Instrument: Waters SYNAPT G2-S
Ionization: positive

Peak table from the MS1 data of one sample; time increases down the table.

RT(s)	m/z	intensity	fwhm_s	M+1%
1072	672.5178	4.9e2	49	-
1072	628.4915	4.8e2	24	-
1072	191.0012	4.8e2	66	-
1077	327.2005	2.6e3	214	-
1077	324.3253	2.2e3	289	-
1077	710.2029	1.6e3	185	48
1077	523.4724	1.5e3	115	-
1077	277.1911	1.0e3	128	-
1077	696.4359	9.8e2	34	-
1077	401.2397	7.6e2	70	-
1077	225.1960	7.6e2	247	-
1077	844.6865	7.1e2	53	-
1077	497.2363	6.2e2	17	-
1077	688.5136	5.1e2	42	-
1077	279.2050	4.9e2	37	-
1080	608.3846	1.4e3	182	-
1080	520.3309	1.2e3	206	-
1080	520.1372	8.3e2	265	-
1080	193.1701	7.6e2	185	-
1080	577.3690	7.6e2	49	-
1080	753.2326	7.3e2	54	-
1080	829.6723	6.5e2	49	-
1080	837.6055	6.1e2	49	-
1080	371.3233	6.0e2	32	-
1080	684.5591	5.3e2	37	-
1080	615.4916	5.0e2	29	-
1085	214.2530	2.1e3	251	-
1085	237.1961	2.0e3	182	-
1085	323.1960	1.4e3	260	-
1085	415.2526	1.4e3	132	-
1085	820.7376	1.0e3	119	-
1085	239.1490	9.8e2	91	-
1085	281.1844	7.8e2	87	-
1085	801.6247	6.4e2	78	-
1085	340.3931	6.2e2	214	-
1085	151.0973	5.9e2	82	-
1085	436.3553	4.5e2	41	-
1085	366.2908	3.7e2	37	-
1089	614.1852	2.2e3	51	-
1089	607.3893	1.5e3	177	-
1089	710.1950	1.2e3	37	-
1089	843.6700	1.1e3	53	-
1089	380.2938	9.7e2	219	-
1089	328.2080	8.5e2	103	-
1089	181.1338	7.3e2	182	-
1089	814.6230	7.0e2	41	-
1089	261.1993	7.0e2	37	-
1089	758.5672	5.8e2	37	-
1089	351.0992	5.8e2	46	-
1093	537.1643	4.5e3	301	-
1093	837.2353	2.7e3	99	-
1093	399.2496	1.6e3	177	31
1093	779.1559	1.6e3	46	-
1093	417.0334	1.1e3	124	-
1093	750.5331	9.5e2	54	-
1093	238.1801	8.6e2	214	-
1093	182.1733	7.7e2	251	-
1093	290.1751	7.6e2	136	-
1093	565.5147	6.1e2	41	-
1093	761.5833	4.8e2	29	-
1093	239.1757	4.3e2	37	-
1097	845.6983	1.2e3	75	-
1097	750.5098	8.7e2	53	-
1097	512.4172	7.8e2	46	-
1097	584.4734	6.5e2	103	-
1097	271.1502	5.0e2	29	-
1097	483.3662	4.7e2	46	-
1101	294.2056	1.7e3	224	-
1101	652.4142	9.6e2	58	-
1101	297.2167	9.6e2	83	-
1101	299.1609	9.4e2	182	-
1101	696.6499	8.3e2	100	-
1101	579.5300	7.1e2	92	-
1101	375.2120	6.7e2	53	-
1101	181.1580	6.6e2	66	-
1101	211.1824	6.3e2	46	-
1101	262.1821	5.5e2	46	-
1101	782.7211	5.4e2	24	-
1105	182.1908	1.0e3	178	-
1105	311.2944	1.0e3	182	-
1105	354.2837	8.7e2	280	-
1105	740.4632	8.3e2	153	-
1105	843.6933	7.7e2	65	-
1105	716.5452	7.4e2	58	-
1105	526.4319	7.3e2	78	-
1105	509.3592	6.7e2	92	-
1105	693.1823	6.6e2	73	-
1105	417.0283	6.5e2	46	-
1105	780.1626	5.5e2	46	-
1105	209.0118	4.7e2	49	-
1109	343.2950	1.3e3	243	-
1109	432.2792	1.1e3	173	-
1109	539.1575	1.1e3	66	-
1109	176.1071	1.0e3	218	-
1109	546.4001	7.7e2	70	-
1109	388.2539	6.6e2	95	-
1109	185.1653	6.1e2	119	-
1109	563.4988	5.7e2	66	-
1109	477.3014	5.2e2	34	-
1114	283.1748	1.3e3	255	-
1114	210.1847	1.3e3	161	-
1114	564.3600	1.1e3	49	-
1114	652.4086	9.3e2	66	-
1114	696.4312	8.1e2	54	-
1114	829.6545	7.9e2	132	-
1114	621.3956	6.4e2	87	-
1114	170.1294	5.1e2	25	-
1114	599.5004	5.1e2	32	-
1117	371.2272	1.9e3	223	-
1117	665.4611	8.4e2	66	-
1117	495.2654	7.2e2	82	-
1117	782.1440	7.2e2	61	66
1117	355.2174	7.1e2	149	-
1117	270.3149	6.4e2	231	-
1117	615.1732	6.1e2	102	-
1117	267.2051	6.1e2	22	-
1117	265.0196	5.9e2	36	-
1117	821.7375	5.4e2	25	-
1117	295.2083	5.1e2	61	-
1117	460.4765	4.2e2	75	-
1117	502.3743	4.1e2	29	-
1122	600.4708	1.2e3	53	-
1122	817.6456	9.0e2	49	-
1122	409.2775	8.4e2	32	-
1122	846.6972	7.8e2	58	-
1122	212.1643	7.4e2	247	-
1122	220.1697	7.1e2	190	-
1122	311.2690	6.0e2	104	-
1122	202.1809	4.7e2	61	-
1122	198.1862	4.6e2	34	-
1126	137.0462	1.6e3	29	-
1126	476.3085	9.4e2	46	-
1126	327.0776	8.2e2	182	-
1126	796.7295	8.0e2	37	-
1126	149.0970	5.5e2	34	-
1126	194.1178	5.1e2	16	-
1126	324.1980	4.6e2	44	-
1129	613.1808	6.2e3	306	-
1129	296.2942	1.9e3	272	-
1129	307.0436	1.5e3	29	-
1129	848.7656	8.5e2	87	-
1129	325.2106	8.4e2	223	-
1129	439.1961	7.4e2	66	-
1129	308.2317	7.3e2	107	-
1129	584.4682	6.4e2	25	-
1129	490.0543	5.8e2	46	-
1129	180.1021	5.5e2	46	-
1129	789.6176	5.4e2	20	-
1129	423.2201	5.3e2	41	-
1129	221.1393	4.8e2	29	-
1129	693.4476	4.7e2	32	-
1129	151.1232	4.3e2	34	-
1134	280.1903	9.8e2	247	-
1134	497.2324	9.6e2	53	-
1134	708.1288	8.7e2	41	-
1134	628.4998	7.8e2	49	-
1134	489.3173	6.5e2	104	-
1134	369.3526	5.7e2	29	-
1134	264.1958	5.7e2	63	-
1134	694.6280	4.7e2	25	-
1138	242.2843	1.7e3	70	-
1138	152.1072	1.3e3	207	-
1138	343.0143	9.7e2	95	-
1138	269.2664	8.5e2	187	-
1138	752.6390	7.1e2	128	-
1138	516.5387	6.8e2	71	-
1138	195.1120	6.3e2	37	-
1138	621.3899	6.1e2	22	-
1138	272.2578	5.8e2	29	-
1138	633.1125	5.5e2	49	-
1138	837.5983	5.2e2	42	-
1138	703.5066	5.0e2	24	-
1138	550.4879	4.7e2	34	-
1143	184.1807	2.0e3	112	-
1143	608.3910	1.6e3	49	-
1143	816.6512	8.9e2	46	-
1143	211.1806	7.9e2	63	-
1143	483.1748	7.9e2	46	-
1143	590.4232	6.9e2	148	-
1143	399.3566	6.6e2	165	-
1143	351.0989	6.5e2	49	-
1143	784.4829	5.6e2	37	-
1143	565.5182	5.2e2	66	-
1143	367.1557	4.2e2	32	-
1146	124.0874	1.2e3	141	-
1146	379.1927	7.8e2	149	-
1146	505.1047	7.7e2	112	-
1146	824.7738	7.0e2	37	72
1146	388.2530	6.8e2	90	-
1146	236.1647	6.8e2	156	-
1146	782.7234	6.7e2	41	-
1146	184.1693	6.3e2	178	-
1146	153.0913	5.9e2	99	-
1146	162.0916	5.4e2	95	-
1146	830.6658	5.3e2	58	-
1146	165.1393	4.7e2	46	-
1151	614.1787	3.0e3	182	-
1151	219.1868	1.6e3	239	-
1151	752.2449	1.5e3	37	-
1151	195.1575	1.3e3	189	-
